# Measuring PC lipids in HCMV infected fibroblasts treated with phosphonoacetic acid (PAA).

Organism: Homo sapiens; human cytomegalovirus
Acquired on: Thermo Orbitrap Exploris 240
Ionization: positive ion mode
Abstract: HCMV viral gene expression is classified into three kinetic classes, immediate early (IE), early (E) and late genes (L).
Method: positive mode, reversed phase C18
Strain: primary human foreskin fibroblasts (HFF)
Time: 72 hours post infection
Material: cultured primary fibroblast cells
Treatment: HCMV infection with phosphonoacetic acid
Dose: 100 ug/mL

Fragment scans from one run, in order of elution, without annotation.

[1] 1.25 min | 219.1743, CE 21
63.8882 / 37; 65.0619 / 43; 77.8971 / 41; 144.9561 / 41; 199.7720 / 40; 219.1743 / 999

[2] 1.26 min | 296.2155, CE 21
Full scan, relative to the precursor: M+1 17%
53.9037 / 72; 90.9767 / 249; 97.9627 / 54; 109.8649 / 77; 125.1075 / 232; 154.1510 / 64; 161.0259 / 78; 186.1014 / 68; 203.0854 / 294; 207.1857 / 477; 250.1472 / 67; 282.3370 / 65; 296.2155 / 999

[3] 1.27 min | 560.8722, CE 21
83.9662 / 163; 158.9640 / 194; 203.0853 / 999; 276.7313 / 147; 380.4171 / 166; 558.5576 / 166

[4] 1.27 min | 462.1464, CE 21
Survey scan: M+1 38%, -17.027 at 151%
50.0111 / 972; 63.9372 / 999; 86.0798 / 838; 95.9969 / 812; 195.0217 / 772; 244.9214 / 892; 249.1513 / 833; 299.3666 / 822; 359.0282 / 962; 372.3357 / 846; 452.9304 / 953

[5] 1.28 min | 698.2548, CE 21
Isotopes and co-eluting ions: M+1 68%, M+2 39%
111.1105 / 132; 164.8131 / 166; 203.0859 / 715; 221.0841 / 417; 225.0421 / 176; 229.8441 / 139; 239.0949 / 406; 281.0502 / 145; 291.3564 / 127; 295.1028 / 330; 299.0622 / 229; 348.9305 / 136; 369.1218 / 209; 635.3220 / 143; 698.2549 / 999

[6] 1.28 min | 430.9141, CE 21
98.9842 / 615; 158.9643 / 999; 214.2006 / 251; 252.0308 / 243; 375.0228 / 260

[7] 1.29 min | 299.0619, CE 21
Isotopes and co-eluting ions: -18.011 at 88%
175.0092 / 461; 193.8970 / 405; 240.0604 / 446; 299.0634 / 999

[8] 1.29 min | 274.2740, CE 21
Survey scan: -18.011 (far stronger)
87.9738 / 106; 167.0426 / 112; 274.2745 / 999

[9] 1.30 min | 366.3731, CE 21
50.0596 / 183; 64.9778 / 152; 130.1259 / 156; 309.7289 / 169; 366.3731 / 999

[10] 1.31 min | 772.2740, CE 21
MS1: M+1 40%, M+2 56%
134.9588 / 171; 194.2081 / 153; 203.0851 / 999; 309.1285 / 195; 571.7184 / 153; 772.2751 / 356

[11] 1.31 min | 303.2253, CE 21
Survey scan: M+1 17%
53.9335 / 322; 81.8859 / 353; 82.9622 / 353; 84.0166 / 329; 88.0148 / 328; 102.1279 / 999; 103.9172 / 320

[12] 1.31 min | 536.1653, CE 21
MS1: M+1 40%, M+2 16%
146.0945 / 270; 149.0450 / 332; 271.2719 / 264; 299.0619 / 865; 333.9720 / 256; 415.0361 / 405; 466.4674 / 300; 536.1641 / 999

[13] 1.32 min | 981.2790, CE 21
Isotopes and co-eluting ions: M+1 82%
139.9270 / 161; 203.0858 / 999; 242.1192 / 151; 282.7107 / 146; 314.7074 / 182; 347.2785 / 166; 373.0656 / 183; 560.6487 / 143; 598.0354 / 160; 981.2830 / 224

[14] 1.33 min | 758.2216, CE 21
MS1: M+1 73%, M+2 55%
81.9773 / 21; 89.0207 / 21; 149.0449 / 95; 187.2223 / 23; 200.9964 / 23; 221.0846 / 61; 225.0419 / 41; 239.0951 / 73; 272.9182 / 23; 281.0515 / 148; 295.1057 / 25; 299.0617 / 298; 341.0177 / 75; 355.0694 / 130; 359.0280 / 118; 415.0374 / 137; 429.0893 / 145; 471.3123 / 22; 503.1075 / 121; 758.2216 / 999

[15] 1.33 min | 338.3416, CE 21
59.9388 / 101; 75.0797 / 95; 160.8198 / 106; 173.2218 / 89; 176.1345 / 118; 184.1493 / 95; 248.1447 / 115; 300.3466 / 105; 338.3416 / 999

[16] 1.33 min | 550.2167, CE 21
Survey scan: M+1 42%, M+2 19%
385.9203 / 919; 388.0901 / 999; 431.4874 / 949; 433.2204 / 940

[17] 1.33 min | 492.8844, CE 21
102.1276 / 999; 158.9635 / 168; 191.0592 / 68; 227.0019 / 74

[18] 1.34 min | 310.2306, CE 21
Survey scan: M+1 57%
55.9934 / 115; 125.1075 / 158; 132.9671 / 122; 207.1856 / 430; 222.0580 / 132; 310.2319 / 999

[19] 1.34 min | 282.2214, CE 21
80.0261 / 111; 90.9767 / 245; 136.1792 / 109; 162.8799 / 105; 196.9924 / 124; 203.0855 / 999; 282.2214 / 573

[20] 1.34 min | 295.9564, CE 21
90.9768 / 530; 94.0621 / 113; 125.1076 / 445; 203.0851 / 999; 207.1860 / 734; 213.7997 / 131; 295.9569 / 253

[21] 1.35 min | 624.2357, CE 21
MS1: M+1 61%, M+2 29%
108.8617 / 176; 114.8652 / 202; 132.1271 / 156; 179.0987 / 161; 192.8381 / 152; 203.0855 / 999; 209.2136 / 146; 221.0844 / 418; 225.0431 / 171; 239.0947 / 186; 289.7234 / 192; 295.1029 / 250; 369.1239 / 159; 624.2372 / 394

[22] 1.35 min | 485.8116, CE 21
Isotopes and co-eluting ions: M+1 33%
82.0712 / 133; 86.0935 / 136; 112.9330 / 147; 142.1039 / 143; 203.0855 / 999; 373.0472 / 134

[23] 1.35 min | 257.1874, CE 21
63.9451 / 94; 71.9240 / 96; 221.8789 / 82; 257.1882 / 999

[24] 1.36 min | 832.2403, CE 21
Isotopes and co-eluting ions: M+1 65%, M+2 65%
99.0874 / 42; 116.0486 / 38; 143.0511 / 43; 149.0454 / 45; 204.2120 / 50; 221.0851 / 82; 225.0424 / 64; 239.0952 / 88; 281.0516 / 96; 283.9333 / 43; 299.0622 / 139; 355.0698 / 449; 359.0282 / 88; 397.2376 / 46; 415.0383 / 97; 544.1509 / 48; 668.9510 / 47; 787.6633 / 51; 832.2389 / 999

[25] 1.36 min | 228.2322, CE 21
199.9891 / 53; 209.2298 / 48; 228.2322 / 999

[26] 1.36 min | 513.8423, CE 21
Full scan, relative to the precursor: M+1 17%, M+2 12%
58.4988 / 909; 78.4127 / 863; 91.0378 / 899; 99.2637 / 820; 113.6289 / 889; 155.1195 / 833; 321.5362 / 986; 331.2330 / 999

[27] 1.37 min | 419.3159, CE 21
60.3109 / 930; 60.8167 / 956; 61.5442 / 800; 62.1292 / 799; 67.1403 / 964; 93.7366 / 878; 162.5821 / 965; 276.9388 / 999; 353.3247 / 984

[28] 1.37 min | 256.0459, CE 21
116.0022 / 80; 194.0094 / 782; 202.0778 / 517; 203.0827 / 93; 256.0461 / 999

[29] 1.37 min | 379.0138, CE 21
101.1382 / 334; 206.1993 / 343; 207.0659 / 352; 241.9629 / 296; 291.9005 / 306; 337.9738 / 999; 379.0138 / 679

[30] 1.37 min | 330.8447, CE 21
202.0781 / 999; 203.0849 / 248; 324.0198 / 141; 330.8441 / 252

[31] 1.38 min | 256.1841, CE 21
51.9146 / 14; 58.0021 / 15; 109.9277 / 15; 194.0092 / 106; 215.1009 / 16; 256.1840 / 999

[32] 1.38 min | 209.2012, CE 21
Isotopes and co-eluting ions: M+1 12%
46.9705 / 18; 49.9688 / 21; 56.0087 / 19; 95.0165 / 20; 149.0233 / 28; 191.1451 / 16; 202.0301 / 18; 202.0778 / 131; 204.9485 / 21; 209.2013 / 999

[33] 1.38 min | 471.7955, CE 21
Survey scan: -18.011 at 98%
161.1626 / 144; 177.1771 / 124; 197.9602 / 122; 202.0780 / 999; 205.8978 / 153; 420.7588 / 153; 454.5353 / 137

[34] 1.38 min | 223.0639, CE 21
56.0602 / 126; 57.0699 / 142; 61.9605 / 125; 149.0234 / 278; 202.0778 / 999; 203.0839 / 178; 207.0329 / 168; 223.0637 / 898

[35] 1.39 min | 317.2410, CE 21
62.0167 / 126; 102.1278 / 598; 103.1126 / 134; 141.9243 / 121; 202.0776 / 999; 203.0843 / 163; 258.3093 / 121; 268.8667 / 130; 299.1616 / 142; 306.9082 / 128

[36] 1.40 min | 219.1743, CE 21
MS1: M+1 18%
202.0775 / 285; 219.1744 / 999

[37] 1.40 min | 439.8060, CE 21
54.0204 / 138; 84.9653 / 133; 105.0785 / 130; 202.0778 / 999; 319.7162 / 122; 374.4612 / 132; 398.8713 / 140; 426.1656 / 155

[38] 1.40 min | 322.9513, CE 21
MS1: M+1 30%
79.9912 / 150; 110.9401 / 131; 160.1132 / 139; 202.0778 / 999; 203.0851 / 157; 244.8395 / 158; 253.7643 / 140; 322.9525 / 199

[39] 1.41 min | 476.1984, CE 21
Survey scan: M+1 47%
54.0612 / 836; 69.9461 / 823; 152.9641 / 859; 377.9034 / 999; 452.8999 / 860

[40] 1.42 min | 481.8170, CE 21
56.0113 / 739; 95.1105 / 691; 111.9515 / 548; 121.1565 / 635; 363.7921 / 999

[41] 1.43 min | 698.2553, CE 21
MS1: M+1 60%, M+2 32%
149.0447 / 191; 149.0583 / 169; 221.0847 / 394; 239.0949 / 450; 295.1033 / 320; 299.0616 / 243; 303.7152 / 180; 364.8958 / 174; 369.1235 / 449; 374.9423 / 179; 436.4357 / 180; 643.7936 / 194; 698.2518 / 999

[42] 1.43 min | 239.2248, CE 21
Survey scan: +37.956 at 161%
75.0342 / 67; 89.0599 / 117; 102.1277 / 999; 239.2237 / 75

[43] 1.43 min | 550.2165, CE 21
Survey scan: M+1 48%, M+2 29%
80.9479 / 128; 82.9448 / 123; 110.0828 / 106; 150.0630 / 103; 198.0483 / 112; 203.0852 / 999; 292.1677 / 111; 384.1919 / 97; 539.9271 / 108

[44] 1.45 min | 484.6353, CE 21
55.0514 / 190; 80.9480 / 237; 146.1335 / 203; 174.8372 / 158; 203.0851 / 999; 214.0632 / 167; 308.7610 / 339; 336.7552 / 208; 366.7201 / 394; 368.7179 / 206; 441.2308 / 207

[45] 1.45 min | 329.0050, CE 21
61.0009 / 207; 203.0851 / 999; 321.3904 / 234; 325.2792 / 210

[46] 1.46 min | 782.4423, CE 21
82.9450 / 59; 118.8393 / 30; 203.0859 / 171; 254.8240 / 104; 256.8206 / 178; 258.8188 / 64; 278.0246 / 38; 314.7799 / 86; 316.7767 / 75; 335.1854 / 31; 370.7401 / 38; 372.7380 / 105; 374.7336 / 77; 394.3495 / 32; 430.6963 / 178; 432.6921 / 171; 434.6895 / 41; 488.6562 / 50; 490.6519 / 123; 492.6507 / 48; 546.6122 / 51; 548.6105 / 124; 550.6089 / 66; 606.5686 / 53; 608.5670 / 39; 664.5269 / 63; 666.5234 / 41; 782.4423 / 999

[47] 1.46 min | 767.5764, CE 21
293.9115 / 297; 372.7389 / 401; 416.1845 / 257; 459.6962 / 311; 488.6550 / 374; 500.4732 / 257; 606.5701 / 999; 608.5672 / 938; 736.0927 / 323

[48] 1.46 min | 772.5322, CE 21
158.9948 / 160; 203.0851 / 999; 229.7803 / 160; 239.0945 / 256; 275.3189 / 172; 316.3222 / 175; 370.4566 / 180; 423.6693 / 164; 430.6956 / 206; 432.6944 / 306; 443.6511 / 155; 503.7747 / 196; 548.6105 / 188; 550.6083 / 245; 664.5264 / 520; 666.5217 / 768; 686.2637 / 167; 697.4835 / 165; 733.3467 / 165

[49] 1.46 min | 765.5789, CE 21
124.0058 / 289; 239.7295 / 311; 256.8204 / 316; 305.7487 / 308; 357.6837 / 307; 430.6980 / 323; 570.5469 / 315; 604.5695 / 718; 606.5690 / 999

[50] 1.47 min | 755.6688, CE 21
80.9477 / 302; 153.8755 / 191; 203.0862 / 999; 221.0673 / 179; 299.8911 / 212; 306.6934 / 224; 390.7433 / 185; 392.8398 / 252; 417.4653 / 199; 486.9823 / 240; 488.6581 / 242; 505.0860 / 218; 666.1443 / 227; 687.5611 / 214; 746.9739 / 192

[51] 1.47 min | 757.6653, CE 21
90.9256 / 99; 149.0446 / 288; 221.0846 / 319; 239.0955 / 202; 265.0716 / 135; 281.0515 / 423; 299.0618 / 999; 341.0179 / 283; 344.9742 / 119; 355.0704 / 524; 359.0281 / 441; 415.0363 / 485; 429.0894 / 576; 460.9611 / 116; 503.1071 / 480; 523.2935 / 112; 625.1419 / 125
